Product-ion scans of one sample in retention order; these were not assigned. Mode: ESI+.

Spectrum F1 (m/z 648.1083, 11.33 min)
264.2657 <4%>, 337.1048 <9%>, 389.2474 <6%>, 409.7671 <5%>, 467.3027 <5%>, 505.3387 <9%>
648.1057 <100%>

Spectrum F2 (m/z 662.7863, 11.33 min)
494.5676 <8%>, 662.7812 <100%>

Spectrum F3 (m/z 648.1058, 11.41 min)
117.0899 <2%>, 264.2684 <3%>, 313.2005 <2%>, 337.1093 <2%>, 342.2195 <1%>, 351.2263 <1%>
380.2431 <3%>, 380.7552 <1%>, 389.2549 <3%>, 409.2700 <2%>, 429.2828 <1%>, 438.2838 <3%>
447.2928 <2%>, 467.3045 <2%>, 496.3311 <3%>, 505.3261 <3%>, 525.3457 <1%>, 554.3647 <1%>
563.3735 <2%>, 583.9052 <1%>, 621.4182 <3%>, 648.1045 <100%>

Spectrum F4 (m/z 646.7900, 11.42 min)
87.0454 <41%>, 117.0911 <76%>, 157.0991 <56%>, 264.2668 <46%>, 313.2000 <45%>, 337.1107 <53%>
342.2215 <50%>, 380.2499 <99%>, 389.2558 <88%>, 390.2546 <39%>, 409.2727 <100%>, 409.7701 <62%>
438.2848 <86%>, 438.7981 <42%>, 447.2943 <78%>, 467.8138 <57%>, 505.3378 <91%>, 506.3483 <53%>
525.3539 <55%>, 563.3795 <77%>, 621.4241 <63%>, 632.7645 <45%>

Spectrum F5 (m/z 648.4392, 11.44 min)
117.0948 <2%>, 157.1046 <2%>, 186.1241 <2%>, 264.2664 <2%>, 313.1988 <1%>, 337.1046 <3%>
351.2266 <1%>, 351.7330 <1%>, 389.2542 <2%>, 409.2732 <1%>, 423.2667 <2%>, 438.2906 <3%>
447.2944 <3%>, 467.3119 <3%>, 496.3368 <3%>, 505.3309 <4%>, 525.8572 <2%>, 563.3780 <2%>
583.3935 <1%>, 621.4160 <3%>, 632.4203 <2%>, 648.4394 <100%>

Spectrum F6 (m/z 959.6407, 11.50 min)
87.0441 <6%>, 117.0893 <4%>, 157.1217 <6%>, 200.1212 <5%>, 475.2839 <6%>, 533.3289 <5%>
534.3428 <4%>, 591.3705 <7%>, 707.4564 <5%>, 737.5030 <4%>, 765.4875 <7%>, 795.5504 <5%>
823.5629 <3%>, 911.6112 <4%>, 957.1606 <5%>, 957.6550 <5%>, 959.6403 <100%>

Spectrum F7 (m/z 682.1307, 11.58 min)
365.1369 <15%>, 682.1304 <100%>

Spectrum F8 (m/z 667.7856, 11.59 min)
342.2025 <4%>, 409.7796 <4%>, 438.2880 <8%>, 447.2932 <5%>, 448.2940 <4%>, 467.3090 <4%>
651.4307 <4%>, 652.1072 <4%>, 667.7865 <100%>

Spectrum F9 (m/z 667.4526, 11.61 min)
115.0754 <4%>, 117.0910 <3%>, 380.2438 <3%>, 409.2643 <4%>, 438.2885 <3%>, 467.3088 <3%>
496.3300 <3%>, 505.3292 <3%>, 651.4428 <3%>, 667.4510 <100%>

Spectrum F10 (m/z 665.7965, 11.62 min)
157.1043 <67%>, 423.2674 <74%>, 438.7950 <90%>, 447.2939 <100%>, 467.3081 <68%>, 481.3079 <72%>
496.3333 <78%>, 563.3745 <84%>, 591.3705 <83%>, 621.4189 <68%>, 622.0359 <64%>, 651.7659 <75%>

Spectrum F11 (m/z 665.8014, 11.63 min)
136.0668 <56%>, 313.2031 <54%>, 380.2464 <100%>, 389.2537 <62%>, 447.2912 <50%>, 467.3143 <48%>
505.3356 <58%>, 510.3241 <52%>, 533.3242 <51%>, 554.3691 <49%>, 563.3798 <63%>, 621.4186 <89%>
649.4055 <48%>, 651.4323 <56%>, 651.7787 <48%>, 652.0983 <75%>, 663.4593 <59%>

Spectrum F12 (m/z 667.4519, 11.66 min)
117.0932 <2%>, 157.1219 <2%>, 186.1233 <2%>, 359.2036 <2%>, 371.2450 <2%>, 380.7466 <2%>
389.2532 <2%>, 409.2678 <3%>, 438.2876 <3%>, 447.2939 <4%>, 467.3072 <3%>, 475.2859 <2%>
481.3018 <2%>, 496.3222 <2%>, 496.8344 <2%>, 505.3330 <2%>, 510.8233 <2%>, 533.3271 <2%>
563.3821 <2%>, 621.4240 <2%>, 652.1028 <2%>, 667.4515 <100%>

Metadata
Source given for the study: food metagenome
MS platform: maXis
Preparation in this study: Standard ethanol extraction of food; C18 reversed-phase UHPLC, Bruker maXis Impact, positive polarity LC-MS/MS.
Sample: material: food; extract: ethanol; food item: Wheat bread; method: C18 RP-UHPLC, positive polarity, maXis Impact
Title: GFOP - Food - Plate9 complex
